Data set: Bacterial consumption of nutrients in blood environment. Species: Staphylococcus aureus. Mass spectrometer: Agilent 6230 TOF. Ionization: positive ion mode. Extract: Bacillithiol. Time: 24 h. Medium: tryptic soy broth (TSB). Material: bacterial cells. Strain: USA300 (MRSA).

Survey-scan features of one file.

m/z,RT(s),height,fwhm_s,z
285.282,786,4.3e4,5,-
191.158,786,6.9e3,5,-
677.358,786,5.8e3,10,-
964.481,787,7.6e3,25,-
1040.454,788,8.0e3,14,-
800.435,788,5.9e3,28,-
789.397,788,5.8e3,26,-
921.458,790,8.4e3,53,-
266.202,790,8.4e3,6,-
310.213,790,7.5e3,23,-
324.247,790,6.6e3,7,-
1008.504,790,6.6e3,54,1
818.396,790,6.1e3,20,-
965.485,790,6.0e3,47,-
969.506,790,5.9e3,10,-
874.451,790,5.9e3,8,-
852.457,791,5.9e3,9,-
459.312,792,7.9e3,6,-
283.271,793,7.5e3,6,-
175.022,795,4.4e4,137,-
72.081,795,2.4e4,13,-
445.299,795,9.8e3,6,-
155.156,795,8.6e3,8,-
835.445,795,5.8e3,17,-
216.051,797,1.3e4,129,-
281.251,797,1.3e4,6,-
311.268,797,1.2e4,7,-
461.295,798,9.0e3,5,-
877.439,798,7.0e3,15,-
158.005,799,5.2e4,135,-
247.195,799,1.9e4,7,-
268.252,799,1.4e4,7,-
254.240,800,4.7e4,6,-
357.283,800,1.4e4,13,1
147.025,800,7.6e3,104,-
204.048,800,5.8e3,33,-
235.083,801,2.9e4,122,-
696.442,801,6.7e3,8,-
419.782,802,1.1e4,10,2
375.328,802,8.6e3,4,-
269.251,802,8.1e3,6,-
362.767,802,7.4e3,6,-
310.220,802,7.3e3,16,-
280.213,803,1.3e4,10,-
379.289,803,1.2e4,7,-
339.351,803,1.1e4,78,-
838.543,803,7.2e3,9,-
1041.453,803,7.1e3,10,-
1084.476,803,6.9e3,10,-
295.222,803,6.5e3,8,-
350.330,803,6.2e3,21,-
335.260,803,5.9e3,5,-
116.977,803,5.9e3,76,-
242.085,804,1.3e4,32,-
481.300,805,6.1e3,6,-
233.073,806,8.0e3,61,-
177.079,807,1.7e4,93,-
243.057,807,9.2e3,149,-
383.299,808,1.8e4,9,1
211.197,808,1.4e4,8,-
206.169,809,8.2e3,8,-
361.314,809,7.1e3,4,-
297.282,811,2.0e4,9,-
389.277,811,6.7e3,4,-
1041.444,811,6.4e3,70,-
333.282,812,1.5e4,9,-
292.221,812,1.1e4,11,-
268.220,812,7.9e3,5,-
200.033,812,7.2e3,207,-
337.253,812,6.7e3,14,-
250.188,812,6.2e3,30,-
298.281,812,5.9e3,5,-
290.240,813,2.2e4,11,1
325.278,813,1.3e4,10,-
362.767,813,6.4e3,8,-
282.237,814,1.1e4,4,-
271.067,814,5.9e3,16,-
245.063,814,5.8e3,14,-
184.075,816,7.0e3,5,-
438.375,817,6.5e3,13,-
350.323,818,6.4e3,16,-
154.136,819,9.1e3,10,-
353.304,820,8.9e3,6,-
373.311,821,1.9e4,14,-
351.276,821,6.1e3,6,-
449.309,821,5.9e3,22,-
295.266,822,5.4e4,10,-
296.266,822,1.3e4,12,-
582.418,822,9.0e3,11,-
255.224,822,8.8e3,7,-
339.292,823,1.2e4,10,-
513.817,823,7.8e3,17,2
243.116,823,6.2e3,47,-
421.325,823,5.7e3,9,-
225.212,824,4.4e4,9,-
132.109,824,1.2e4,42,-
363.262,824,1.0e4,18,-
226.213,824,7.8e3,8,-
361.281,824,7.4e3,9,-
153.078,824,6.1e3,37,-
387.328,825,1.1e4,6,-
294.870,825,7.2e3,12,-
285.089,826,7.1e3,76,-
498.811,827,4.7e4,13,2
252.224,827,3.4e4,8,1
996.598,827,2.0e4,13,1
213.112,827,7.9e3,41,-
131.572,828,6.7e3,31,-
332.882,828,6.2e3,10,3
206.072,828,6.1e3,33,-
255.121,829,5.9e3,17,-
271.049,830,6.5e3,18,-
201.182,831,6.0e3,12,-
233.077,832,6.0e3,10,-
323.298,833,2.5e4,10,1
254.239,833,1.9e4,9,1
151.628,833,8.7e3,9,-
264.107,834,6.8e3,144,-
282.234,835,9.3e3,19,-
325.276,835,8.0e3,10,-
430.252,836,7.3e3,102,-
768.539,837,8.0e3,12,1
243.116,837,6.2e3,13,-
384.780,838,3.8e4,11,2
389.308,838,1.5e4,10,-
278.222,838,1.1e4,17,-
487.310,839,7.8e3,10,1
337.312,840,1.8e4,7,-
321.248,840,1.2e4,12,-
184.081,840,7.9e3,30,-
351.288,841,1.0e4,6,-
322.246,841,6.5e3,12,-
201.178,842,7.3e3,5,-
242.089,843,1.7e4,17,-
245.058,844,6.5e3,16,-
425.783,845,4.1e4,11,2
850.542,845,2.3e4,11,1
882.568,845,1.8e4,13,1
233.074,845,5.9e3,21,-
83.051,847,1.6e4,59,-
201.181,847,8.5e3,40,-
144.120,847,6.7e3,81,-
426.786,848,6.6e3,13,-
403.324,849,1.6e4,12,1
227.128,850,6.8e3,68,-
131.571,850,6.3e3,38,-
393.303,851,9.2e3,19,-
243.118,851,7.1e3,32,-
185.072,851,6.4e3,94,-
195.124,851,6.2e3,23,-
120.068,852,8.2e3,5,-
391.789,853,6.2e3,14,2
237.188,855,6.0e3,9,-
242.089,857,1.6e4,36,-
184.086,858,1.0e4,4,-
268.254,859,7.7e3,7,-
171.103,859,7.7e3,65,-
83.051,863,1.6e4,38,-
91.073,863,7.9e3,58,-
205.162,865,1.1e4,12,-
171.105,869,8.6e3,15,-
224.183,869,7.7e3,19,-
136.130,871,6.8e3,59,-
213.116,872,8.4e3,45,-
361.243,873,1.7e4,20,-
245.059,873,6.0e3,27,-
131.572,874,6.4e3,19,-
91.075,875,8.1e3,11,-
407.319,879,9.2e3,20,-
561.372,881,6.1e3,17,-
185.073,883,5.9e3,7,-
213.112,884,7.5e3,10,-
184.089,885,9.1e3,12,-
150.125,886,6.6e3,4,-
355.266,886,6.2e3,11,-
178.137,887,5.3e4,15,2
167.094,889,5.9e3,8,-
383.154,891,2.7e4,121,-
207.675,891,9.0e3,13,-
177.084,892,9.6e3,38,-
144.121,893,7.0e3,30,-
184.085,894,8.2e3,6,-
209.081,894,7.5e3,21,-
365.177,894,6.0e3,141,-
242.093,896,1.4e4,14,-
384.162,897,7.2e3,106,-
242.090,901,1.5e4,16,-
195.123,902,6.5e3,13,-
227.127,902,6.2e3,23,-
322.189,905,1.1e4,162,-
91.074,906,8.0e3,75,-
246.092,908,5.1e4,144,-
184.089,909,9.7e3,22,-
242.095,912,1.4e4,10,-
215.131,912,6.7e3,130,-
195.113,913,6.5e3,11,-
158.158,914,9.7e3,149,-
150.126,915,7.1e3,147,-
195.124,915,6.4e3,10,-
242.093,916,1.5e4,28,-
171.102,917,8.5e3,64,-
206.070,917,6.2e3,113,-
425.307,918,6.5e3,25,-
526.369,919,1.1e4,17,2
213.116,919,8.2e3,56,-
209.083,919,7.3e3,27,-
103.124,921,1.2e4,130,-
201.110,921,7.0e3,156,-
280.260,921,6.8e3,37,-
583.384,922,1.6e4,20,2
227.129,922,6.9e3,57,-
389.263,923,1.0e4,22,3
258.046,923,6.0e3,15,-
183.088,924,2.9e4,161,-
297.065,924,5.9e3,104,-
300.165,926,6.2e3,63,-
270.153,926,6.0e3,77,-
715.306,927,1.1e4,88,1
284.171,928,1.0e4,88,-
178.130,928,9.5e3,12,-
153.079,928,7.3e3,170,-
186.153,934,2.6e4,17,2
285.087,935,6.1e3,11,-
139.564,937,4.4e4,11,-
443.167,937,7.3e3,49,-
126.063,937,6.3e3,279,-
264.101,937,6.2e3,18,-
120.068,938,8.0e3,24,-
258.045,938,7.3e3,30,-
185.071,939,8.3e3,61,-
279.067,939,7.4e3,15,-
191.053,939,6.9e3,227,-
199.999,940,9.7e3,61,-
131.572,940,8.0e3,188,-
225.058,940,6.8e3,146,-
217.017,940,6.0e3,13,-
160.178,941,3.1e4,12,-
177.083,941,1.3e4,20,-
260.093,941,6.9e3,152,-
242.082,942,2.2e4,6,-
112.060,942,6.6e3,7,-
184.098,943,6.7e3,18,-
112.058,943,6.1e3,79,-
233.075,944,6.6e3,28,-
156.075,945,7.7e3,376,-
285.083,945,7.5e3,11,-
170.091,947,5.8e3,14,-
209.082,950,9.2e3,27,-
279.098,952,5.8e3,14,-
243.056,953,1.3e4,276,-
285.088,953,8.5e3,35,-
271.049,956,8.6e3,40,-
144.119,956,7.3e3,41,-
84.040,956,6.0e3,254,-
91.071,958,8.0e3,11,-
255.120,958,6.8e3,67,-
279.066,963,7.9e3,14,-
359.063,964,6.6e3,153,-
225.058,964,6.5e3,45,-
245.057,965,8.4e3,36,-
184.097,965,5.8e3,15,-
233.074,968,5.8e3,30,-
242.088,975,1.8e4,32,-
245.054,977,8.5e3,36,-
103.092,978,2.7e4,565,-
209.081,980,8.0e3,82,-
177.086,981,1.1e4,132,-
91.074,984,9.2e3,55,-
170.090,988,5.9e3,29,-
200.004,989,9.2e3,9,-
76.047,997,9.2e3,215,-
255.119,1000,6.8e3,16,-
217.016,1003,6.3e3,7,-
83.052,1006,1.9e4,167,-
255.118,1008,6.4e3,7,-
279.074,1012,8.7e3,28,-
242.088,1016,1.9e4,38,-
225.058,1017,5.8e3,21,-
184.087,1018,1.1e4,17,-
120.068,1018,8.0e3,72,-
221.117,1019,7.3e3,9,-
279.066,1020,8.9e3,16,-
224.095,1020,5.9e3,17,-
143.006,1022,1.1e4,9,-
245.053,1024,7.9e3,10,-
91.075,1025,9.6e3,15,-
184.090,1027,1.1e4,7,-
139.564,1030,3.7e4,8,-
243.113,1030,8.7e3,248,-
285.088,1030,7.6e3,59,-
217.019,1031,6.7e3,12,-
285.085,1033,6.8e3,7,-
271.049,1034,6.1e3,9,-
143.029,1035,7.8e3,32,-
245.056,1038,7.4e3,13,-
279.073,1039,9.4e3,11,-
260.091,1042,6.1e3,161,-
112.059,1043,6.4e3,47,-
120.068,1045,8.4e3,21,-
245.054,1049,7.0e3,8,-
271.049,1049,5.9e3,15,-
227.126,1052,7.3e3,185,-
221.118,1052,7.3e3,177,-
242.090,1053,1.7e4,119,-
120.068,1053,7.1e3,9,-
225.057,1053,6.1e3,12,-
231.003,1058,6.0e3,203,-
189.087,1060,5.9e3,212,-
245.054,1061,7.8e3,10,-
225.059,1062,6.2e3,11,-
195.114,1064,6.5e3,19,-
150.126,1067,6.7e3,26,-
170.090,1067,5.8e3,117,-
200.003,1072,1.1e4,218,-
224.095,1072,6.3e3,36,-
279.073,1073,9.0e3,30,-
258.046,1073,8.7e3,156,-
285.086,1074,6.6e3,8,-
217.019,1074,5.8e3,14,-
120.067,1075,7.1e3,13,-
184.086,1077,9.4e3,12,-
209.084,1077,7.6e3,55,-
184.091,1078,1.1e4,46,-
285.091,1083,7.1e3,12,-
120.067,1083,6.8e3,11,-
182.993,1084,5.8e3,93,-
500.694,1092,7.5e3,9,-
112.058,1092,6.4e3,27,-
195.115,1096,6.9e3,25,-
120.068,1101,8.0e3,5,-
91.073,1104,9.3e3,181,-
285.088,1105,7.1e3,14,-
258.045,1106,8.8e3,107,-
271.049,1108,6.0e3,45,-
245.055,1110,7.1e3,64,-
83.052,1111,1.9e4,149,-
176.142,1113,5.9e3,33,-
144.118,1117,7.6e3,11,-
217.014,1117,5.7e3,15,-
204.013,1122,6.0e3,210,-
120.067,1125,7.2e3,22,-
153.078,1125,6.9e3,155,-
285.091,1127,6.5e3,14,-
191.053,1127,6.2e3,146,-
500.694,1129,8.2e3,16,-
305.129,1129,7.1e3,20,-
195.115,1138,6.8e3,19,-
183.092,1140,2.0e4,188,-
209.083,1140,7.2e3,46,-
184.090,1141,1.0e4,20,-
245.057,1141,6.7e3,8,-
215.130,1142,7.5e3,402,-
224.095,1147,5.9e3,16,-
285.086,1149,6.5e3,45,-
245.057,1151,6.6e3,16,-
279.073,1153,9.8e3,90,-
227.127,1153,7.6e3,100,-
242.094,1154,1.5e4,9,-
131.572,1154,7.0e3,94,-
305.126,1157,7.2e3,28,-
120.068,1157,7.0e3,12,-
126.063,1157,5.9e3,310,-
184.094,1159,1.1e4,19,-
285.087,1163,6.8e3,8,-
209.078,1164,6.0e3,9,-
217.019,1165,5.9e3,21,-
195.115,1168,5.8e3,15,-
245.054,1170,7.3e3,24,-
177.089,1175,1.0e4,88,-
120.068,1176,8.3e3,70,-
204.017,1180,6.4e3,15,-
224.095,1180,5.7e3,15,-
305.122,1184,7.5e3,15,-
247.092,1184,5.8e3,13,-
500.693,1185,8.4e3,7,-
305.128,1188,7.6e3,31,-
224.095,1189,5.8e3,8,-
209.084,1190,6.2e3,13,-
285.087,1192,6.6e3,42,-
183.093,1193,2.0e4,73,-
184.092,1194,1.2e4,83,-
245.056,1197,7.0e3,10,-
177.091,1198,8.7e3,14,-
185.072,1199,8.4e3,6,-
112.059,1201,6.0e3,121,-
285.091,1205,7.5e3,20,-
245.056,1206,7.1e3,7,-
305.121,1206,6.2e3,6,-
177.089,1208,8.4e3,6,-
195.116,1209,6.2e3,18,-
224.096,1211,6.8e3,8,-
245.060,1211,6.4e3,8,-
242.093,1213,1.5e4,19,-
204.013,1217,6.6e3,116,-
177.089,1218,8.4e3,20,-
500.694,1224,7.6e3,11,-
285.086,1227,6.5e3,16,-
178.134,1228,6.5e3,7,-
245.058,1228,6.5e3,24,-
279.072,1231,9.3e3,43,-
